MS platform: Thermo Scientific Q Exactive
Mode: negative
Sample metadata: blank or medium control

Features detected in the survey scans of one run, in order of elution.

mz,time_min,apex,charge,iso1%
973.029,17.73,7.0e5,-,-
308.031,17.73,6.3e5,-,-
851.025,17.73,4.3e5,-,-
833.986,17.73,3.4e5,-,-
845.463,17.73,1.8e5,-,-
443.996,17.73,1.3e5,-,-
283.962,17.74,3.0e5,-,-
534.996,17.74,2.9e5,-,-
305.855,17.74,2.6e5,-,-
800.968,17.74,1.7e5,-,-
604.475,17.74,1.7e5,-,-
776.007,17.74,1.0e6,-,-
914.985,17.74,7.7e5,-,-
955.988,17.74,5.1e5,2,88
735.507,17.74,4.6e5,-,-
904.984,17.74,4.3e5,-,-
605.016,17.74,3.6e5,-,-
592.977,17.74,3.6e5,-,-
265.075,17.74,1.9e5,-,-
828.990,17.75,1.1e6,-,-
653.003,17.75,8.9e5,1,36
304.817,17.75,8.1e5,-,-
903.508,17.75,7.6e5,-,-
869.991,17.75,6.1e5,2,58
305.222,17.75,5.7e5,-,-
944.507,17.75,5.1e5,-,-
142.325,17.75,4.1e5,-,-
520.974,17.75,3.3e5,-,-
933.028,17.75,3.1e5,-,-
509.988,17.75,2.8e5,-,-
364.978,17.75,1.4e5,-,-
468.706,17.75,7.3e5,-,-
305.230,17.75,7.1e5,-,-
550.617,17.75,4.2e5,-,-
97.027,17.75,4.0e5,-,-
197.049,17.75,3.0e5,-,-
688.975,17.75,2.8e5,-,-
710.975,17.75,1.6e5,-,-
845.965,17.75,1.6e5,-,-
840.970,17.76,6.1e5,-,-
910.992,17.76,5.7e5,-,-
106.041,17.76,5.4e5,-,-
817.510,17.76,5.2e5,2,57
733.014,17.76,4.8e5,-,-
823.012,17.76,3.9e5,-,-
887.030,17.76,3.1e5,-,-
636.043,17.76,3.0e5,-,-
787.988,17.76,1.1e6,-,-
776.510,17.76,4.6e5,2,57
963.972,17.76,3.7e5,-,-
899.512,17.76,3.2e5,-,-
726.982,17.76,3.0e5,-,-
307.003,17.76,1.8e5,-,-
694.005,17.77,9.2e5,2,61
758.967,17.77,8.4e5,2,62
651.011,17.77,6.8e5,-,-
602.976,17.77,5.5e5,-,-
583.482,17.77,5.1e5,-,-
674.975,17.77,3.9e5,-,-
742.993,17.77,3.8e5,-,-
718.467,17.77,3.7e5,-,-
896.020,17.77,3.3e5,-,-
262.876,17.77,3.2e5,-,-
734.968,17.77,2.9e5,-,-
155.033,17.77,2.8e5,-,-
584.980,17.77,1.4e5,-,-
304.825,17.77,3.7e5,-,-
551.451,17.77,2.4e5,-,-
633.980,17.77,1.7e5,-,-
665.485,17.78,7.3e5,2,78
612.002,17.78,7.3e5,2,52
606.998,17.78,6.1e5,-,-
764.027,17.78,4.9e5,-,-
977.020,17.78,4.2e5,-,-
632.952,17.78,4.1e5,-,-
684.981,17.78,4.0e5,-,-
922.974,17.78,3.9e5,-,-
183.014,17.78,3.8e5,-,-
721.959,17.78,3.6e5,-,-
763.963,17.78,3.0e5,-,-
402.744,17.78,1.2e5,-,-
808.457,17.78,1.2e5,-,-
895.018,17.78,9.4e5,-,-
541.979,17.78,8.8e5,-,-
852.951,17.78,7.9e5,-,-
594.962,17.78,6.6e5,2,49
799.968,17.78,6.3e5,-,-
469.357,17.78,4.9e5,-,-
626.944,17.78,3.9e5,-,-
811.948,17.78,3.1e5,-,-
723.025,17.78,3.1e5,-,-
911.994,17.78,3.0e5,-,-
673.474,17.78,2.7e5,-,-
848.957,17.78,1.5e5,-,-
143.023,17.79,1.1e6,-,-
568.986,17.79,1.0e6,-,-
676.964,17.79,9.6e5,2,49
717.966,17.79,8.6e5,-,-
635.963,17.79,7.8e5,2,57
624.484,17.79,6.2e5,-,-
713.971,17.79,5.4e5,-,-
553.960,17.79,4.5e5,-,-
766.955,17.79,3.9e5,-,-
783.996,17.79,3.6e5,-,-
725.952,17.79,3.4e5,-,-
643.950,17.79,3.4e5,-,-
876.969,17.79,3.2e5,-,-
708.946,17.79,3.1e5,-,-
824.995,17.79,2.6e5,-,-
893.952,17.79,1.6e5,-,-
906.999,17.79,1.6e5,-,-
660.989,17.79,1.5e5,-,-
549.964,17.79,1.3e5,-,-
631.969,17.79,7.3e5,2,58
795.974,17.79,5.8e5,-,-
942.940,17.79,4.9e5,-,-
934.953,17.79,4.8e5,-,-
794.966,17.79,3.8e5,-,-
807.956,17.79,3.4e5,-,-
652.964,17.79,2.8e5,-,-
546.473,17.79,2.8e5,-,-
681.961,17.79,2.8e5,-,-
647.971,17.79,2.6e5,-,-
569.963,17.79,1.6e5,-,-
124.002,17.79,1.5e5,-,-
331.000,17.79,1.3e5,-,-
636.993,17.79,1.2e5,-,-
650.987,17.80,5.4e5,-,-
513.488,17.80,3.7e5,-,-
502.975,17.80,3.6e5,-,-
729.946,17.80,3.3e5,-,-
225.994,17.80,2.6e5,-,-
139.732,17.80,2.6e5,-,-
142.319,17.80,2.6e5,-,-
771.448,17.80,1.2e5,-,-
770.948,17.80,7.7e5,-,-
673.973,17.80,7.5e5,-,-
630.960,17.80,6.2e5,-,-
755.475,17.80,3.2e5,-,-
718.965,17.80,2.8e5,-,-
767.458,17.80,1.4e5,-,-
688.945,17.81,9.7e5,-,-
524.938,17.81,7.1e5,-,-
386.777,17.81,5.8e5,-,-
362.988,17.81,4.5e5,-,-
561.975,17.81,4.2e5,-,-
778.935,17.81,4.0e5,-,-
684.951,17.81,4.0e5,-,-
254.968,17.81,3.9e5,-,-
614.958,17.81,3.8e5,-,-
158.995,17.81,3.7e5,-,-
540.969,17.81,3.6e5,-,-
181.087,17.81,3.2e5,-,-
714.955,17.81,3.1e5,-,-
759.963,17.81,2.8e5,-,-
468.697,17.81,2.7e5,-,-
802.953,17.81,2.7e5,-,-
570.961,17.81,2.5e5,-,-
542.479,17.81,2.4e5,-,-
122.033,17.81,2.4e5,-,-
647.942,17.81,1.4e5,-,-
573.956,17.81,1.3e5,-,-
570.986,17.81,1.2e5,-,-
304.849,17.81,1.1e6,-,-
504.971,17.81,5.0e5,-,-
486.982,17.81,4.6e5,-,-
294.961,17.81,3.7e5,-,-
420.973,17.81,2.3e5,-,-
501.980,17.81,1.8e5,-,-
603.478,17.81,1.2e5,-,-
606.942,17.82,7.5e5,1,30
598.955,17.82,7.2e5,-,-
376.964,17.82,6.5e5,-,-
544.941,17.82,5.6e5,-,-
712.964,17.82,4.8e5,-,-
860.938,17.82,4.3e5,-,-
583.983,17.82,3.7e5,-,-
512.958,17.82,3.5e5,-,-
550.949,17.82,3.4e5,-,-
756.952,17.82,3.1e5,-,-
838.957,17.82,2.8e5,-,-
565.970,17.82,2.7e5,-,-
651.012,17.82,2.6e5,-,-
786.923,17.82,2.6e5,-,-
796.960,17.82,2.3e5,-,-
262.874,17.82,1.9e5,-,-
345.221,17.82,1.7e5,-,-
505.473,17.82,1.2e5,-,-
644.450,17.82,1.2e5,-,-
655.959,17.82,1.2e5,-,-
120.017,17.82,3.3e5,-,-
404.979,17.82,2.6e5,-,-
730.930,17.82,2.5e5,-,-
868.925,17.82,2.3e5,-,-
240.973,17.82,2.3e5,-,-
638.947,17.82,2.2e5,-,-
323.999,17.82,2.1e5,-,-
201.020,17.82,2.0e5,-,-
307.997,17.82,2.0e5,-,-
569.989,17.82,1.7e5,-,-
564.931,17.82,1.1e5,-,-
556.944,17.82,1.0e5,-,-
494.969,17.83,3.6e5,-,-
99.038,17.83,3.4e5,-,-
463.969,17.83,3.0e5,-,-
263.149,17.83,2.7e5,-,-
142.325,17.83,2.7e5,-,-
471.956,17.83,2.1e5,-,-
141.208,17.83,2.1e5,-,-
424.982,17.83,2.0e5,-,-
639.956,17.83,1.9e5,-,-
396.908,17.83,1.1e5,-,-
466.954,17.83,5.9e5,-,-
180.038,17.83,4.7e5,-,-
548.957,17.83,4.4e5,-,-
158.970,17.83,3.9e5,-,-
265.075,17.83,2.8e5,-,-
592.946,17.83,2.8e5,-,-
444.990,17.83,2.6e5,-,-
584.959,17.83,2.6e5,-,-
566.923,17.83,2.6e5,-,-
622.916,17.83,1.9e5,-,-
440.955,17.83,1.8e5,-,-
338.969,17.83,1.7e5,-,-
380.935,17.84,1.0e6,-,-
462.938,17.84,7.9e5,-,-
458.966,17.84,6.3e5,-,-
197.049,17.84,5.1e5,-,-
100.010,17.84,4.7e5,-,-
468.946,17.84,4.5e5,-,-
386.943,17.84,4.2e5,-,-
696.933,17.84,3.9e5,-,-
442.935,17.84,3.9e5,-,-
614.929,17.84,3.7e5,-,-
704.918,17.84,2.2e5,-,-
648.927,17.84,2.2e5,-,-
565.940,17.84,1.8e5,-,-
340.990,17.84,1.7e5,-,-
166.983,17.84,5.7e5,-,-
82.003,17.84,4.1e5,-,-
98.975,17.84,3.1e5,-,-
427.965,17.84,2.5e5,-,-
369.981,17.84,2.5e5,-,-
278.929,17.84,2.4e5,-,-
484.920,17.84,2.0e5,-,-
447.967,17.84,1.9e5,-,-
428.959,17.84,1.9e5,-,-
474.941,17.84,1.7e5,-,-
646.934,17.84,1.7e5,-,-
475.950,17.84,1.5e5,-,-
240.998,17.84,1.2e5,-,-
196.983,17.85,8.6e5,-,-
329.988,17.85,5.5e5,-,-
305.189,17.85,3.3e5,-,-
360.932,17.85,3.1e5,-,-
261.979,17.85,2.8e5,-,-
87.045,17.85,1.7e5,-,-
223.124,17.85,8.3e5,-,-
358.953,17.85,3.7e5,-,-
227.005,17.85,3.5e5,-,-
116.072,17.85,3.3e5,-,-
532.925,17.85,2.7e5,-,-
390.294,17.85,2.1e5,-,-
157.087,17.85,1.7e5,-,-
159.992,17.85,1.3e5,-,-
516.951,17.86,5.5e5,-,-
450.922,17.86,2.8e5,-,-
402.917,17.86,2.3e5,-,-
510.943,17.86,2.1e5,-,-
345.962,17.86,1.8e5,-,-
127.040,17.86,1.7e5,-,-
346.956,17.86,1.6e5,-,-
690.923,17.86,1.0e5,-,-
101.061,17.86,2.4e5,-,-
314.906,17.86,1.6e5,-,-
346.938,17.86,1.3e5,-,-
284.962,17.86,1.2e5,-,-
157.065,17.86,1.2e5,-,-
384.951,17.87,6.5e5,-,-
196.994,17.87,4.2e5,-,-
232.979,17.87,4.0e5,-,-
368.919,17.87,3.1e5,-,-
223.149,17.87,2.4e5,-,-
159.965,17.87,1.6e5,-,-
224.166,17.87,1.2e5,-,-
174.955,17.87,1.1e5,-,-
298.932,17.87,1.1e6,-,-
101.981,17.87,8.4e5,-,-
352.946,17.87,8.4e5,1,5
75.009,17.87,7.2e5,-,-
302.948,17.87,6.1e5,-,-
162.940,17.87,4.2e5,-,-
154.947,17.87,3.4e5,-,-
156.928,17.87,3.1e5,-,-
412.967,17.87,2.8e5,-,-
114.980,17.87,2.1e5,-,-
222.895,17.87,1.9e5,-,-
428.941,17.87,1.7e5,-,-
330.964,17.87,1.5e5,-,-
540.913,17.87,1.1e5,-,-
434.948,17.88,6.2e5,-,-
276.950,17.88,5.7e5,-,-
138.020,17.88,2.1e5,-,-
235.954,17.88,1.8e5,-,-
119.076,17.88,1.4e5,-,-
313.931,17.88,1.1e5,-,-
470.925,17.88,1.5e5,-,-
173.957,17.88,1.5e5,-,-
278.001,17.88,1.4e5,-,-
199.170,17.88,1.4e5,-,-
101.981,17.89,7.7e5,-,-
299.006,17.89,2.4e5,-,-
287.977,17.89,1.5e5,-,-
151.040,17.89,1.4e5,-,-
113.025,17.89,1.3e5,-,-
343.982,17.89,1.2e5,-,-
200.955,17.89,8.1e5,-,-
258.987,17.89,5.3e5,-,-
179.976,17.89,3.2e5,-,-
286.917,17.89,3.2e5,-,-
76.970,17.89,2.2e5,-,-
330.989,17.89,1.8e5,-,-
171.139,17.89,1.7e5,-,-
436.928,17.89,1.2e5,-,-
232.925,17.89,1.2e5,-,-
116.929,17.90,8.8e5,-,-
156.997,17.90,4.5e5,-,-
82.003,17.90,2.3e5,-,-
283.961,17.90,2.3e5,-,-
157.005,17.90,1.7e5,-,-
388.922,17.90,1.6e5,-,-
392.938,17.90,1.6e5,-,-
389.291,17.90,7.6e5,-,-
310.935,17.90,3.3e5,-,-
417.322,17.90,2.9e5,1,26
145.971,17.90,2.2e5,-,-
118.994,17.90,1.2e5,-,-
227.087,17.90,1.0e5,-,-
270.943,17.91,8.4e5,-,-
220.945,17.91,6.1e5,-,-
304.940,17.91,4.3e5,-,-
156.005,17.91,2.8e5,-,-
158.939,17.91,2.3e5,-,-
180.977,17.91,1.8e5,-,-
167.065,17.91,1.4e5,-,-
376.907,17.91,1.3e5,-,-
205.974,17.91,1.2e5,-,-
194.946,17.91,6.8e5,-,-
194.906,17.91,3.6e5,-,-
223.130,17.91,2.9e5,-,-
320.914,17.91,2.0e5,-,-
242.965,17.91,2.0e5,-,-
236.953,17.91,1.2e5,-,-
122.025,17.91,1.0e5,-,-
135.045,17.92,1.7e5,-,-
92.034,17.92,1.4e5,-,-
294.904,17.92,1.3e5,-,-
137.025,17.92,1.3e5,-,-
130.061,17.92,1.2e5,-,-
206.950,17.92,1.1e5,-,-
458.910,17.92,1.1e5,-,-
105.038,17.92,1.0e5,-,-
130.087,17.93,5.0e5,-,-
100.986,17.93,6.9e5,-,-
73.029,17.93,5.5e5,-,-
144.975,17.93,4.9e5,-,-
101.011,17.93,1.4e5,-,-
244.963,17.93,1.3e5,-,-
354.925,17.93,1.2e5,-,-
326.909,17.93,1.0e5,-,-
156.001,17.94,6.3e5,-,-
143.071,17.94,2.3e5,-,-
118.993,17.94,1.6e5,-,-
248.960,17.94,1.4e5,-,-
154.940,17.94,1.4e5,-,-
129.092,17.94,1.3e5,-,-
180.952,17.94,1.3e5,-,-
162.960,17.94,6.2e5,-,-
216.928,17.94,5.4e5,-,-
112.986,17.94,4.2e5,-,-
188.939,17.94,2.9e5,-,-
169.087,17.94,1.2e5,-,-
154.928,17.94,1.2e5,-,-
260.892,17.94,1.1e5,-,-
150.002,17.94,1.0e5,-,-
119.017,17.95,9.7e5,-,-
174.947,17.95,4.4e5,-,-
157.123,17.95,3.9e5,-,-
240.947,17.95,3.5e5,-,-
143.108,17.95,3.1e5,-,-
134.048,17.95,1.9e5,-,-
157.053,17.95,1.8e5,-,-
82.003,17.95,1.7e5,-,-
306.919,17.95,1.6e5,-,-
155.063,17.95,1.4e5,-,-
217.003,17.95,8.3e5,-,-
105.989,17.95,7.2e5,-,-
115.076,17.95,3.3e5,-,-
228.932,17.95,3.3e5,-,-
174.992,17.95,2.1e5,-,-
171.103,17.95,1.9e5,-,-
134.973,17.95,1.8e5,-,-
121.039,17.95,1.5e5,-,-
119.077,17.95,1.4e5,-,-
